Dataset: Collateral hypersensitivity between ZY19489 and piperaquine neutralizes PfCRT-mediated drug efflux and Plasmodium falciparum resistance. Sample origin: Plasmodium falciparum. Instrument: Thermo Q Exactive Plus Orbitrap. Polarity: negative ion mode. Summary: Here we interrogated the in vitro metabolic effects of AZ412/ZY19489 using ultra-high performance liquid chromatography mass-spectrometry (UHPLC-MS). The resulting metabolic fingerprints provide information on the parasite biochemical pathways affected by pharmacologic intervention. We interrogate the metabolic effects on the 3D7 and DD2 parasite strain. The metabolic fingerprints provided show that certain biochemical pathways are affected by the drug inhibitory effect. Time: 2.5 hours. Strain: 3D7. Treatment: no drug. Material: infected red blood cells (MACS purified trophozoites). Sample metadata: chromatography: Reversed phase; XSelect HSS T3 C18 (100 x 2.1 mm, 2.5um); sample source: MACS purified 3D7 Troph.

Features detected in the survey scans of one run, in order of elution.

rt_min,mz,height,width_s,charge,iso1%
7.35,195.951,1.8e5,8,1,8
7.35,178.941,1.4e5,9,-,-
7.35,495.868,1.2e5,11,-,-
7.35,132.947,1.0e5,11,-,-
7.35,757.923,9.6e4,9,-,-
7.35,194.559,7.9e4,6,3,31
7.35,512.824,7.5e4,9,-,-
7.35,588.860,6.6e4,6,-,-
7.36,159.966,3.4e5,5,-,-
7.36,89.024,2.6e5,40,-,-
7.36,158.926,1.4e5,5,-,-
7.36,782.811,6.0e4,7,-,-
7.37,684.833,3.5e5,8,-,-
7.38,218.140,2.6e5,2,-,-
7.38,141.017,2.4e5,5,-,-
7.39,220.943,1.3e5,15,-,-
7.39,194.953,1.2e5,11,-,-
7.39,122.966,1.1e5,16,-,-
7.40,117.929,8.5e4,32,-,-
7.40,624.803,7.5e4,13,-,-
7.41,194.928,7.5e4,9,-,-
7.42,160.936,3.1e5,9,-,-
7.42,100.934,2.3e5,19,-,-
7.42,292.917,1.3e5,7,-,-
7.43,608.838,1.3e5,13,-,-
7.44,412.883,3.9e5,16,-,-
7.44,330.871,6.8e4,8,-,-
7.45,526.825,5.9e4,7,-,-
7.46,232.120,1.2e5,13,1,10
7.46,204.125,8.5e4,13,-,-
7.46,428.848,5.4e4,7,-,-
7.47,314.906,3.3e5,9,-,-
7.48,216.929,3.9e5,7,-,-
7.48,254.960,1.3e5,7,-,-
7.48,193.036,1.2e5,10,-,-
7.49,160.936,3.6e5,6,-,-
7.49,454.978,3.4e5,4,1,6
7.49,217.003,2.7e5,6,1,8
7.49,304.231,8.6e4,6,1,15
7.49,552.954,5.5e4,4,-,-
7.50,130.944,2.4e5,19,-,-
7.50,115.921,7.4e4,32,-,-
7.51,119.035,8.7e4,16,-,-
7.51,208.953,6.7e4,4,-,-
7.52,150.056,7.0e4,12,-,-
7.53,289.214,1.4e5,5,1,13
7.53,310.203,8.6e4,5,1,16
7.53,107.013,6.2e4,8,-,-
7.55,345.277,6.6e4,8,-,-
7.55,159.011,5.3e4,9,-,-
7.56,153.016,4.9e5,9,-,-
7.56,152.019,3.4e5,9,-,-
7.56,141.056,1.9e5,21,-,-
7.56,155.012,1.4e5,9,-,-
7.56,151.023,1.1e5,9,-,-
7.56,109.009,9.8e4,8,-,-
7.56,142.973,7.4e4,8,-,-
7.56,135.027,7.1e4,8,-,-
7.56,121.012,5.8e4,9,-,-
7.57,175.042,1.7e5,8,-,-
7.57,176.038,1.6e5,8,-,-
7.57,151.020,1.0e5,8,-,-
7.57,154.015,9.3e4,9,-,-
7.57,219.088,9.2e4,12,-,-
7.57,239.130,6.4e4,72,-,-
7.57,101.005,6.2e4,8,-,-
7.58,150.024,7.5e4,8,-,-
7.58,173.027,6.9e4,8,-,-
7.59,164.957,1.0e5,8,-,-
7.60,178.973,3.7e5,14,-,-
7.60,429.059,1.5e5,7,1,14
7.61,155.002,2.9e5,14,-,-
7.61,127.002,1.5e5,7,-,-
7.61,105.020,7.9e4,14,-,-
7.61,105.017,7.4e4,10,-,-
7.61,112.986,5.8e4,15,-,-
7.62,134.048,2.1e5,134,-,-
7.62,223.021,7.3e4,6,-,-
7.64,149.047,6.9e4,18,-,-
7.64,272.090,6.4e4,5,-,-
7.65,154.929,2.7e5,7,-,-
7.65,177.041,2.2e5,8,-,-
7.65,156.926,8.9e4,8,-,-
7.65,116.973,8.9e4,4,-,-
7.68,136.892,2.9e5,7,-,-
7.68,134.944,2.7e5,12,-,-
7.68,135.895,1.1e5,7,-,-
7.69,199.806,5.3e5,16,1,2
7.69,193.816,5.3e4,15,-,-
7.70,146.046,4.8e5,6,1,6
7.70,387.011,9.9e4,6,-,-
7.70,234.803,6.9e4,10,-,-
7.70,236.800,6.8e4,10,-,-
7.74,229.012,2.0e5,6,1,6
7.75,420.228,6.5e4,14,-,-
7.80,94.925,1.2e5,26,-,-
7.80,364.165,8.6e4,14,1,16
7.80,362.168,8.2e4,12,-,-
7.82,204.092,2.3e5,14,-,-
7.82,260.155,1.6e5,8,1,13
7.82,144.036,1.5e5,14,-,-
7.82,264.138,1.1e5,16,1,14
7.82,146.033,9.7e4,12,-,-
7.82,253.102,9.2e4,14,-,-
7.82,146.867,7.7e4,9,-,-
7.82,144.870,7.6e4,10,-,-
7.82,117.020,6.5e4,8,-,-
7.83,272.156,7.1e4,28,1,17
7.85,92.928,1.6e5,26,-,-
7.85,149.047,6.3e4,3,-,-
7.86,255.099,9.7e4,14,-,-
7.86,116.036,7.1e4,108,-,-
7.86,233.078,6.2e4,6,-,-
7.87,216.093,6.7e4,25,-,-
7.90,136.027,2.2e5,4,-,-
7.90,149.043,6.3e4,4,-,-
7.91,90.028,4.2e5,6,-,-
7.91,179.034,4.2e5,5,1,3
7.91,186.046,2.9e5,4,1,6
7.91,134.031,2.2e5,4,-,-
7.91,119.035,2.2e5,8,-,-
7.91,178.038,2.1e5,5,-,-
7.91,114.025,1.7e5,4,-,-
7.91,111.020,1.1e5,124,-,-
7.91,179.056,1.1e5,4,-,-
7.91,190.053,9.0e4,5,-,-
7.91,125.001,8.9e4,6,-,-
7.91,180.034,8.6e4,4,-,-
7.91,161.024,6.3e4,5,-,-
7.91,183.026,5.3e4,4,-,-
7.92,133.032,3.1e5,6,-,-
7.92,146.983,2.8e5,5,-,-
7.92,171.028,2.5e5,5,1,10
7.92,201.039,1.9e5,4,-,-
7.92,148.980,9.2e4,6,-,-
7.92,203.035,8.1e4,6,-,-
7.92,132.035,7.8e4,4,-,-
7.92,149.047,7.1e4,22,-,-
7.92,189.058,6.2e4,4,-,-
7.92,205.031,5.5e4,5,-,-
7.93,268.984,7.2e4,8,-,-
7.93,202.039,6.9e4,5,-,-
7.93,157.012,6.6e4,5,-,-
7.95,199.038,3.4e5,6,1,5
7.95,228.965,9.5e4,8,-,-
8.00,164.012,1.3e5,5,-,-
8.00,209.059,5.9e4,25,-,-
8.01,144.031,3.9e5,6,1,4
8.01,140.994,8.8e4,23,1,16
8.01,126.020,7.8e4,6,-,-
8.01,185.994,6.3e4,5,-,-
8.06,153.016,3.1e5,78,-,-
8.07,152.019,2.5e5,78,-,-
8.07,116.973,1.3e5,27,-,-
8.08,154.015,7.7e4,40,-,-
8.10,155.012,1.0e5,39,-,-
8.10,194.096,5.6e4,46,-,-
8.16,325.116,6.8e4,10,1,16
8.21,211.002,1.1e5,8,-,-
8.22,334.034,3.1e5,8,1,11
8.23,229.012,1.6e5,10,-,-
8.24,239.129,5.9e4,3,-,-
8.28,149.047,6.5e4,4,-,-
8.30,219.144,5.4e4,29,-,-
8.39,234.135,6.8e4,50,-,-
8.39,247.094,5.9e4,6,-,-
8.42,209.005,8.0e4,86,-,-
8.42,178.973,7.6e4,57,-,-
8.42,174.114,6.3e4,98,-,-
8.43,101.025,8.0e4,108,-,-
8.43,306.193,7.6e4,308,1,18
8.44,149.047,7.1e4,24,-,-
8.45,197.023,6.5e4,74,-,-
8.45,239.130,5.5e4,25,-,-
8.49,127.002,3.1e5,89,-,-
8.49,223.021,1.6e5,99,-,-
8.49,151.020,1.0e5,73,-,-
8.49,219.144,7.4e4,11,-,-
8.50,116.929,1.4e5,110,-,-
8.50,150.024,7.1e4,73,-,-
8.50,101.005,5.8e4,38,-,-
8.52,155.108,2.0e5,106,-,-
8.52,185.044,7.3e4,76,-,-
8.53,135.046,4.1e5,101,1,10
8.53,176.038,1.7e5,79,-,-
8.53,150.056,7.7e4,80,-,-
8.53,196.027,5.9e4,74,-,-
8.53,159.011,5.8e4,41,-,-
8.54,142.021,1.3e5,94,-,-
8.54,117.056,1.2e5,100,-,-
8.54,308.209,9.4e4,16,-,-
8.54,140.109,6.7e4,281,-,-
8.56,175.042,1.5e5,57,-,-
8.59,203.083,4.9e5,7,1,11
8.59,151.023,1.2e5,79,-,-
8.60,159.067,7.2e4,101,-,-
8.61,219.144,7.3e4,6,-,-
8.67,328.059,1.3e5,8,-,-
8.69,165.039,5.4e4,73,-,-
8.70,219.144,7.3e4,17,-,-
